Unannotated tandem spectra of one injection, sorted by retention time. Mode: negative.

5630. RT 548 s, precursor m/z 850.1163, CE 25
168.043 (54); 224.071 (44); 229.197 (75); 255.234 (749);
283.244 (456); 283.278 (27); 327.234 (1000); 462.299 (25);
480.311 (162); 790.542 (607)

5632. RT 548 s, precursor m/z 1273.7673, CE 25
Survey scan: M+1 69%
76.685 (1000); 84.730 (818); 87.184 (699); 101.797 (761);
106.170 (688); 161.045 (773); 207.842 (824); 752.253 (749)

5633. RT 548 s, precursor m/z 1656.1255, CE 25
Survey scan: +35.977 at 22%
78.959 (50); 78.964 (42); 99.431 (48); 114.063 (48);
117.710 (45); 224.069 (52); 229.198 (65); 255.234 (507);
283.244 (344); 301.870 (69); 327.235 (785); 480.311 (111);
642.682 (55); 790.381 (41); 790.542 (1000); 885.371 (50);
885.554 (210)

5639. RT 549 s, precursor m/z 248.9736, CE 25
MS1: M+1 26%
117.093 (7); 248.974 (1000)

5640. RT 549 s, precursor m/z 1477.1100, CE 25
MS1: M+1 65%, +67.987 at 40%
152.995 (60); 281.250 (1000); 281.283 (78); 282.253 (278);
301.948 (133); 310.224 (56); 314.815 (55); 553.873 (51);
554.735 (48); 687.547 (349); 734.562 (51); 773.534 (441);
774.539 (471)

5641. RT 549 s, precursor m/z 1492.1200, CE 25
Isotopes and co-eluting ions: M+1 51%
168.043 (155); 301.951 (352); 401.465 (99); 673.037 (157);
687.546 (1000); 688.551 (843); 970.114 (123)

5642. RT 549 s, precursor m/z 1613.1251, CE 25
98.326 (147); 146.320 (150); 194.314 (165); 241.013 (293);
283.266 (205); 301.907 (231); 394.112 (204); 612.275 (149);
736.282 (164); 909.554 (646); 910.554 (1000); 1298.935 (151);
1410.433 (203)

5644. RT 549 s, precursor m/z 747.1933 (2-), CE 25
168.043 (50); 687.548 (1000)

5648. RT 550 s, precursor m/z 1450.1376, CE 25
78.958 (34); 168.043 (66); 687.548 (1000); 688.559 (20);
747.569 (21)

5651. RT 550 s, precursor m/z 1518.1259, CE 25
78.958 (32); 112.985 (1000); 168.043 (32); 687.548 (498);
688.556 (100)

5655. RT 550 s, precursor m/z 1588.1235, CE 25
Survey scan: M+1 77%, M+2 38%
78.958 (47); 112.985 (40); 152.996 (63); 217.845 (29);
223.002 (45); 241.012 (193); 259.023 (25); 281.250 (172);
301.969 (27); 305.250 (227); 394.742 (24); 417.244 (86);
441.239 (27); 517.671 (23); 579.298 (62); 597.307 (23);
646.124 (26); 885.553 (1000); 886.564 (31); 1155.231 (28)

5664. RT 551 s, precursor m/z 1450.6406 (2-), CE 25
168.043 (35); 687.548 (1000); 688.552 (336); 747.569 (57);
748.573 (29)

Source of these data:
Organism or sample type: Homo sapiens
Acquired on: ABI Sciex 6600 TripleTOF
Genotype: circLARP2 knockout
Material: Cultured cells
Strain: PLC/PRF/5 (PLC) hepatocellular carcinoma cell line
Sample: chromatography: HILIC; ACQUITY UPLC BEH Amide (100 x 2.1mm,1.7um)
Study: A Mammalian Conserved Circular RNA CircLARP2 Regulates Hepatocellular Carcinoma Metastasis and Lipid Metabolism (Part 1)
